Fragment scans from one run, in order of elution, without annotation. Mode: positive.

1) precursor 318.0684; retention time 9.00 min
> 30 %: 151.039; 153.018; 177.054; 257.044; 285.039; 318.068. 5–30 %: 107.049; 135.044; 149.060; 163.039; 167.070; 191.034; 229.049; 258.047; 271.060; 286.042; 299.055; 302.041.

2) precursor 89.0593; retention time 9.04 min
> 30 %: 70.065; 72.044. 5–30 %: 61.028; 72.081.

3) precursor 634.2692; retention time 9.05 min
> 30 %: 97.028; 247.060. 5–30 %: 151.039; 181.049. ≤ 5 %: 95.085; 98.032; 137.059; 152.042; 191.070; 219.064; 248.063; 265.070; 283.081; 317.065.

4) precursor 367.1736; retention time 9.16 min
> 30 %: 147.080. 5–30 %: 107.049; 126.909; 142.018; 148.084; 148.823; 164.001. ≤ 5 %: 94.094; 107.848; 118.968; 122.843; 134.140; 148.836; 156.135; 161.978; 166.062; 194.114; 196.769.

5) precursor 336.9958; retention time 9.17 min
> 30 %: 137.059; 138.063; 167.070; 168.073; 213.054; 291.086. 5–30 %: 131.049; 157.065; 163.076; 164.079; 169.075; 185.060; 231.065; 245.082; 263.090. ≤ 5 %: 139.064; 165.916; 187.079.

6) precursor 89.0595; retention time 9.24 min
> 30 %: 70.065; 72.044. 5–30 %: 56.067; 61.028.

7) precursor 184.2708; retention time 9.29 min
> 30 %: 165.054; 166.058. 5–30 %: 167.059. ≤ 5 %: 125.059; 165.016; 167.107; 168.158.

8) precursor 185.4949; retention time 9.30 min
> 30 %: 167.060. 5–30 %: 84.959; 125.060; 153.054; 155.151; 157.049; 158.982; 160.936; 162.941; 164.982; 165.054; 168.062; 169.171. ≤ 5 %: 137.964; 141.162; 147.909; 160.950; 166.014.

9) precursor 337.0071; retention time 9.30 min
> 30 %: 291.086. 5–30 %: 123.044; 137.060; 138.063; 151.038; 151.075; 165.054; 167.070; 168.074; 231.065; 259.060; 287.054; 292.087. ≤ 5 %: 115.991; 133.029; 221.082; 258.052; 319.081.

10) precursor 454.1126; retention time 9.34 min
> 30 %: 137.059; 151.075; 165.054; 370.013; 387.014; 388.024; 454.113. 5–30 %: 111.871; 123.044; 145.906; 167.070; 175.075; 183.065; 346.013; 358.013; 389.015.

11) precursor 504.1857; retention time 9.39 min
> 30 %: 137.060; 151.039; 321.111. 5–30 %: 151.075; 152.042; 163.075; 177.054; 187.075; 215.070; 289.086; 322.116; 339.122. ≤ 5 %: 189.054; 257.059; 261.091; 279.103; 307.097; 359.728.

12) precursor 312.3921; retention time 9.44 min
> 30 %: 91.054; 149.023. 5–30 %: 151.039. ≤ 5 %: 55.016; 79.075; 93.127; 106.078; 123.090; 161.059; 165.018; 169.971.

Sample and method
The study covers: Aspergillaceae sp., Meruliaceae sp.
Acquired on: Q Exactive Plus
Study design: Thirty wood species were naturally inoculated, wetted and held at high humidity to study microbial growth. Ethanol swab extracts of the microbial growth (SE) and methanol/water extracts of unwetted wood shavings (WS) were analysed by LC-MS/MS to relate wood chemistry to microbial growth.
Extract: 50/50 methanol/water
Material: unwetted wood shavings
Title: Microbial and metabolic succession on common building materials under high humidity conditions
